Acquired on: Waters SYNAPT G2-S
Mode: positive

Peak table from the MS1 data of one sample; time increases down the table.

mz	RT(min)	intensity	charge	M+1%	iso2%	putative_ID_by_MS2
135.044	2.65	2.5e4	-	-	-
205.086	2.65	4.8e3	-	-	-
215.104	2.65	3.6e3	-	-	-
260.091	2.65	3.3e3	-	-	-
149.097	2.65	3.0e3	-	-	-
247.094	2.65	2.7e3	-	-	-
288.084	2.73	6.2e4	-	-	-
241.105	2.73	2.3e4	-	-	-
328.211	2.73	2.0e4	1	21	-
266.102	2.73	9.2e3	-	-	-
260.185	2.73	6.7e3	-	-	-
387.126	2.73	3.6e3	-	-	-
232.985	2.79	5.4e4	-	-	-
237.073	2.79	1.2e4	-	-	-
374.084	2.79	1.1e4	-	-	-
176.071	2.79	4.8e3	-	-	-
119.086	2.79	2.2e3	-	-	-
148.076	2.87	3.3e4	-	-	-
230.079	2.87	1.1e4	-	-	-
211.144	2.87	9.8e3	-	-	-
206.079	2.87	7.0e3	-	-	-
199.021	2.87	5.9e3	-	-	-
151.076	2.87	4.6e3	-	-	-
197.080	2.87	4.4e3	-	-	-
193.086	2.87	4.2e3	-	-	-
290.100	2.87	3.9e3	-	-	-
239.126	2.87	2.7e3	-	-	-
121.029	2.93	9.7e3	-	-	-
383.130	2.93	6.1e3	1	22	-
207.101	2.93	3.7e3	-	-	-
229.121	2.93	3.5e3	-	-	-
307.115	2.93	2.9e3	-	-	-
279.131	2.99	1.7e5	-	-	-
257.150	2.99	1.5e5	-	-	-
344.206	2.99	3.8e4	1	17	-
130.050	2.99	1.9e4	-	-	-
240.123	2.99	1.9e4	-	-	-
137.060	2.99	9.4e3	-	-	-
129.066	2.99	7.8e3	-	-	-
221.079	2.99	7.3e3	1	11	-
213.112	2.99	4.6e3	-	-	-
262.105	2.99	3.8e3	-	-	-
109.065	2.99	3.4e3	-	-	-
233.079	2.99	2.8e3	-	-	-
274.105	2.99	2.7e3	-	-	-
163.076	2.99	2.5e3	-	-	-
219.102	2.99	2.4e3	-	-	-
235.096	2.99	2.3e3	-	-	-
239.089	3.07	2.6e4	-	-	-
399.125	3.07	1.1e4	-	-	-
223.094	3.07	5.3e3	-	-	-
407.094	3.07	5.2e3	-	-	-
323.157	3.13	4.2e3	-	-	-
461.104	3.13	4.0e3	-	-	-
316.211	3.13	3.7e3	-	-	-
265.105	3.13	3.6e3	-	-	-
123.081	3.13	3.5e3	-	-	-
463.119	3.13	2.8e3	-	-	-
287.200	3.13	2.1e3	-	-	-
291.131	3.21	7.5e3	-	-	-
367.134	3.21	7.0e3	-	-	-
395.133	3.21	5.5e3	-	-	-
269.149	3.21	3.1e3	-	-	-
191.070	3.26	1.4e4	-	-	-	C11H11O3+
235.058	3.26	8.1e3	-	-	-
393.115	3.26	4.5e3	-	-	-
427.156	3.26	4.1e3	1	18	-
107.050	3.26	2.3e3	-	-	-
330.227	3.34	1.2e4	1	19	-
206.081	3.34	8.4e3	-	-	-
188.071	3.34	6.2e3	-	-	-
130.066	3.34	4.9e3	-	-	-
301.079	3.34	2.4e3	-	-	-
146.061	3.34	2.2e3	-	-	-
284.186	3.40	3.0e4	-	-	-
483.146	3.40	1.0e4	-	-	-
473.199	3.40	7.1e3	-	-	-
387.162	3.40	3.9e3	-	-	-
287.146	3.40	3.4e3	-	-	-
165.091	3.46	1.7e4	-	-	-
385.146	3.46	1.7e4	1	20	-
239.139	3.46	1.2e4	-	-	-
209.116	3.46	2.9e3	-	-	-
137.097	3.46	2.3e3	-	-	-
346.222	3.54	2.5e4	-	-	-
221.078	3.54	7.4e3	-	-	-
181.086	3.54	7.3e3	-	-	-
135.044	3.54	5.1e3	-	-	-
135.081	3.54	4.1e3	-	-	-
429.185	3.54	2.8e3	-	-	-
469.179	3.54	2.6e3	-	-	-
462.232	3.60	1.3e4	1	22	6
415.099	3.60	1.3e4	-	-	-
171.081	3.60	7.2e3	1	12	-
407.094	3.60	6.5e3	-	-	-
375.106	3.60	4.4e3	-	-	-
391.099	3.68	8.4e3	-	-	-
115.055	3.68	8.3e3	-	-	-
332.243	3.68	6.7e3	-	-	-
281.147	3.68	4.0e3	-	-	-
316.211	3.68	2.2e3	-	-	-
215.068	3.68	2.1e3	-	-	-
349.089	3.73	4.0e4	-	-	-
199.021	3.73	7.8e3	-	-	-
151.076	3.73	6.8e3	-	-	-
483.146	3.81	1.6e4	1	18	-
302.195	3.81	1.0e4	1	14	-
130.066	3.81	7.2e3	-	-	-
267.121	3.81	6.5e3	1	18	-
344.243	3.81	5.3e3	-	-	-
328.211	3.81	4.0e3	-	-	-
207.101	3.81	3.0e3	-	-	-
307.115	3.81	2.7e3	-	-	-
249.112	3.81	2.5e3	-	-	-
481.129	3.87	6.8e3	-	-	-
383.130	3.87	4.5e3	-	-	-
223.096	3.87	2.9e3	-	-	-
305.100	3.87	2.0e3	-	-	-
131.050	3.93	9.5e4	-	-	-
103.055	3.93	5.6e4	-	-	-
449.141	3.93	2.8e4	-	-	-
415.099	3.93	1.0e4	-	-	-
241.068	3.93	9.8e3	-	-	-
118.066	3.93	7.6e3	-	-	-
233.117	3.93	5.4e3	-	-	-
425.142	3.93	4.8e3	1	21	-
137.060	3.93	2.4e3	-	-	-
407.131	3.93	2.3e3	1	26	-
263.089	3.93	2.1e3	-	-	-
185.115	4.01	8.3e3	-	-	-
481.132	4.01	2.1e3	-	-	-
445.110	4.01	2.0e3	-	-	-
385.146	4.14	3.1e3	-	-	-
265.105	4.20	4.1e3	-	-	-
281.099	4.20	3.9e3	-	-	-
358.221	4.20	3.4e3	-	-	-
399.162	4.20	2.3e3	-	-	-
239.139	4.28	1.4e4	-	-	-
505.240	4.34	1.3e4	-	-	-
397.146	4.34	4.6e3	-	-	-
287.201	4.34	3.6e3	-	-	-
130.066	4.40	1.2e5	-	-	-
176.071	4.40	2.7e4	-	-	-
303.195	4.40	6.3e3	-	-	-
285.184	4.40	5.1e3	-	-	-
409.147	4.40	2.5e3	-	-	-
149.097	4.40	2.0e3	-	-	-
293.147	4.48	3.6e5	1	12	1
271.165	4.48	1.7e5	-	-	-
369.152	4.48	9.1e4	1	15	-
130.050	4.48	3.6e4	-	-	-
254.139	4.48	2.3e4	-	-	-
147.077	4.48	1.8e4	-	-	-
129.066	4.48	1.8e4	-	-	-
315.129	4.48	1.6e4	-	-	-
125.097	4.48	1.3e4	1	7	-
328.212	4.48	8.3e3	-	-	-
311.148	4.48	6.7e3	-	-	-
253.155	4.48	5.8e3	-	-	-
280.087	4.48	4.6e3	-	-	-
385.146	4.48	3.2e3	-	-	-
265.143	4.48	2.4e3	-	-	-
107.086	4.48	2.1e3	-	-	-
135.117	4.48	2.0e3	-	-	-
429.173	4.53	7.0e4	1	19	-
445.140	4.53	6.5e3	-	-	-
197.081	4.53	5.6e3	-	-	-
223.073	4.53	5.4e3	-	-	-
149.133	4.53	4.9e3	-	-	-
253.142	4.53	3.9e3	-	-	-
221.077	4.53	2.5e3	-	-	-
177.127	4.53	2.1e3	-	-	-
195.138	4.53	2.0e3	-	-	-
354.227	4.67	2.4e3	-	-	-
227.126	4.67	2.0e3	-	-	-
285.184	4.75	2.0e4	-	-	-
533.235	4.75	7.1e3	-	-	-
286.200	4.75	6.8e3	-	-	-
330.227	4.75	3.0e3	-	-	-
299.200	4.75	2.7e3	-	-	-
333.130	4.75	2.7e3	-	-	-
267.174	4.75	2.0e3	-	-	-
328.211	4.86	6.4e3	-	-	-
330.227	5.00	3.6e4	1	19	-
537.229	5.00	3.0e3	-	-	-
165.091	5.00	2.5e3	-	-	-
267.120	5.08	2.4e4	1	15	-
209.117	5.08	2.9e3	-	-	-
385.147	5.08	2.9e3	-	-	-
180.103	5.08	2.2e3	-	-	-
151.076	5.08	2.2e3	-	-	-
450.175	5.27	3.1e4	-	-	-
195.912	5.27	4.2e3	-	-	-
137.988	5.27	3.6e3	-	-	-
190.933	5.27	2.2e3	-	-	-
299.200	5.33	6.2e3	-	-	-
271.205	5.33	3.9e3	-	-	-
253.195	5.33	3.1e3	-	-	-
286.201	5.41	1.2e6	-	-	-
227.128	5.41	4.1e4	-	-	-
249.110	5.41	7.3e3	-	-	-
463.156	5.54	1.1e5	-	-	-
330.227	5.54	7.4e4	1	18	-
151.076	5.54	3.9e4	-	-	-	C9H11O2+
247.133	5.54	1.5e4	-	-	-	C15H19O3+
265.143	5.54	6.3e3	-	-	-
497.140	5.54	3.8e3	-	-	-
175.075	5.54	2.6e3	-	-	-
203.106	5.54	2.2e3	-	-	-
255.211	5.54	2.1e3	-	-	-
407.131	5.68	2.3e3	-	-	-
286.201	5.79	5.2e4	1	17	-
328.212	5.79	9.1e3	1	24	-
227.128	5.79	2.6e3	-	-	-
129.068	5.79	2.5e3	-	-	-
113.964	5.79	2.4e3	-	-	-
207.101	5.87	5.1e3	-	-	-
249.113	5.87	4.0e3	-	-	-
387.161	5.87	3.5e3	-	-	-
203.107	5.87	2.2e3	-	-	-
519.219	5.93	1.3e5	-	-	-
303.195	5.93	4.1e4	-	-	-	C19H27O3+
257.190	5.93	3.6e4	-	-	-
285.185	5.93	3.0e4	-	-	-
239.179	5.93	1.6e4	-	-	-
227.143	5.93	4.1e3	-	-	-
159.117	5.93	3.9e3	-	-	-
245.154	5.93	3.0e3	-	-	-
117.070	5.93	2.7e3	-	-	-
267.174	5.93	2.6e3	-	-	-
197.133	5.93	2.6e3	-	-	-
143.086	5.93	2.3e3	-	-	-
330.227	6.01	9.4e4	1	21	3
469.204	6.01	2.1e4	-	-	-
372.237	6.01	4.8e3	-	-	-
180.102	6.01	4.6e3	-	-	-
295.205	6.01	3.8e3	-	-	-
293.172	6.01	3.5e3	-	-	-
477.172	6.07	2.1e4	1	26	-
288.217	6.07	1.8e4	1	20	-
165.091	6.07	1.3e4	-	-	-
463.157	6.07	1.2e4	-	-	-
431.187	6.07	7.0e3	-	-	-
533.234	6.07	6.8e3	-	-	-
151.076	6.07	5.8e3	-	-	-
201.164	6.07	3.9e3	-	-	-
247.133	6.07	2.5e3	-	-	-
229.142	6.07	2.2e3	-	-	-
201.128	6.07	2.1e3	-	-	-
229.086	6.15	1.4e5	-	-	-
308.185	6.15	3.5e4	-	-	-
455.188	6.15	9.9e3	1	25	-
247.094	6.15	6.9e3	-	-	-
324.180	6.15	6.9e3	-	-	-
531.202	6.15	6.6e3	-	-	-
385.146	6.15	5.4e3	-	-	-
314.220	6.15	3.9e3	-	-	-
249.110	6.15	3.5e3	-	-	-
189.091	6.15	2.8e3	-	-	-
489.247	6.15	2.8e3	-	-	-
161.096	6.15	2.3e3	-	-	-
147.080	6.15	2.3e3	-	-	-
251.127	6.21	6.3e4	-	-	-
273.110	6.21	2.0e4	-	-	-
131.086	6.21	7.2e3	-	-	-
285.184	6.21	6.8e3	-	-	-
291.118	6.21	4.9e3	-	-	-
409.146	6.21	4.2e3	-	-	-
507.256	6.21	3.6e3	1	34	-
145.065	6.21	3.4e3	-	-	-
105.070	6.21	3.3e3	-	-	-
435.161	6.21	2.9e3	-	-	-
349.236	6.21	2.9e3	-	-	-
219.138	6.21	2.8e3	-	-	-
282.112	6.21	2.5e3	-	-	-
255.101	6.21	2.2e3	-	-	-
300.217	6.27	1.9e5	1	18	-
457.203	6.27	6.6e4	-	-	-
223.169	6.27	7.8e3	-	-	-
241.143	6.27	7.7e3	-	-	-
297.220	6.27	6.9e3	-	-	-
535.250	6.27	6.2e3	1	35	-
318.210	6.27	4.7e3	-	-	-
237.110	6.27	4.6e3	-	-	-
205.159	6.27	4.4e3	-	-	-
255.210	6.27	4.1e3	-	-	-
133.102	6.27	3.9e3	-	-	-
479.185	6.27	3.8e3	-	-	-
525.268	6.27	3.3e3	-	-	-
187.148	6.27	2.5e3	-	-	-
139.112	6.27	2.4e3	-	-	-
347.221	6.35	4.1e4	-	-	-
329.211	6.35	2.6e4	-	-	-
274.143	6.35	1.9e4	-	-	-
296.125	6.35	9.4e3	-	-	-
398.253	6.35	7.7e3	-	-	-
299.200	6.35	7.3e3	-	-	-
317.211	6.35	6.6e3	-	-	-
411.162	6.35	5.8e3	1	21	-
151.112	6.35	2.8e3	-	-	-
273.221	6.35	2.4e3	-	-	-
491.265	6.35	2.2e3	-	-	-
109.102	6.35	2.1e3	-	-	-
235.130	6.35	2.0e3	-	-	-
310.201	6.41	3.0e6	1	16	-
412.284	6.41	1.0e5	-	-	-
430.294	6.41	6.0e4	-	-	-
358.258	6.41	2.3e4	-	-	-
121.102	6.41	1.7e4	-	-	-
253.195	6.41	1.7e4	-	-	-
505.239	6.41	1.5e4	1	26	-
271.205	6.41	1.5e4	1	22	-
149.096	6.41	1.2e4	-	-	-
477.172	6.41	1.2e4	-	-	-
447.236	6.41	1.2e4	-	-	-
165.091	6.41	8.9e3	-	-	-
167.107	6.41	4.4e3	-	-	-
123.117	6.41	3.3e3	-	-	-
171.117	6.41	2.8e3	-	-	-
118.066	6.41	2.7e3	-	-	-
197.132	6.41	2.6e3	-	-	-
213.163	6.41	2.5e3	-	-	-
145.102	6.41	2.5e3	-	-	-
128.063	6.41	2.3e3	-	-	-
533.234	6.49	7.1e3	1	28	-
336.216	6.55	3.8e4	-	-	-
287.200	6.55	3.5e4	-	-	-
185.096	6.55	2.4e4	-	-	-
413.177	6.55	2.0e4	1	17	-
389.121	6.55	1.9e4	-	-	-
549.265	6.55	1.4e4	1	31	-
435.198	6.55	6.9e3	-	-	-
427.195	6.55	4.3e3	-	-	-
237.147	6.55	4.1e3	-	-	-
269.189	6.55	4.0e3	-	-	-
400.268	6.55	3.9e3	-	-	-
199.021	6.55	3.9e3	-	-	-
453.172	6.55	2.7e3	-	-	-
302.232	6.63	1.0e5	1	17	-
153.128	6.63	4.0e4	-	-	-
135.117	6.63	2.4e4	-	-	-
330.227	6.63	1.3e4	-	-	-
465.247	6.63	1.2e4	-	-	-
365.120	6.63	7.4e3	-	-	-
107.086	6.63	4.2e3	-	-	-
177.091	6.63	4.0e3	-	-	-
354.227	6.63	3.0e3	-	-	-
607.306	6.63	2.7e3	-	-	-
312.217	6.69	4.3e5	1	16	-
451.193	6.69	2.5e4	-	-	-
356.243	6.69	1.8e4	1	19	-
253.143	6.69	1.5e4	-	-	-
275.126	6.69	6.1e3	-	-	-
439.193	6.69	4.4e3	1	28	-
189.164	6.69	3.7e3	-	-	-
235.169	6.69	3.0e3	-	-	-
163.076	6.69	2.9e3	-	-	-
147.117	6.69	2.4e3	-	-	-
314.233	6.75	4.7e5	1	16	-
255.159	6.75	1.7e4	-	-	-
204.087	6.75	1.4e4	-	-	-
138.055	6.75	1.3e4	-	-	-
344.243	6.75	1.2e4	-	-	-
295.151	6.75	1.1e4	-	-	-
277.141	6.75	6.9e3	-	-	-
279.158	6.75	6.2e3	-	-	-
431.133	6.75	5.4e3	-	-	-
367.136	6.75	5.4e3	-	-	-
151.076	6.75	4.6e3	-	-	-
259.132	6.75	3.4e3	-	-	-
191.107	6.75	3.4e3	-	-	-
437.213	6.75	2.9e3	-	-	-
126.055	6.75	2.6e3	-	-	-
289.179	6.75	2.2e3	-	-	-
215.105	6.75	2.1e3	-	-	-
355.263	6.83	6.1e4	1	22	-
373.273	6.83	1.4e4	-	-	-
391.135	6.83	8.4e3	1	21	-
589.297	6.83	8.2e3	-	-	-
453.208	6.83	5.6e3	-	-	-
337.253	6.83	4.6e3	-	-	-
281.226	6.83	2.8e3	-	-	-
353.193	6.83	2.3e3	-	-	-
358.259	6.89	2.6e5	1	18	-
357.278	6.89	2.3e4	1	26	-
591.313	6.89	1.6e4	1	32	-
237.149	6.89	1.5e4	-	-	-
319.190	6.89	7.0e3	-	-	-
165.092	6.89	7.0e3	-	-	-
326.232	6.89	5.7e3	-	-	-
321.168	6.89	3.8e3	-	-	-
301.179	6.89	3.8e3	-	-	-
257.227	6.89	3.4e3	-	-	-
413.266	6.89	2.7e3	1	27	-
213.146	6.89	2.2e3	-	-	-
414.299	6.97	8.3e3	1	30	-	C26H40NO3+
137.133	6.97	7.2e3	-	-	-
161.133	6.97	7.0e3	-	-	-
437.175	6.97	6.8e3	1	20	-
535.285	6.97	6.5e3	-	-	-
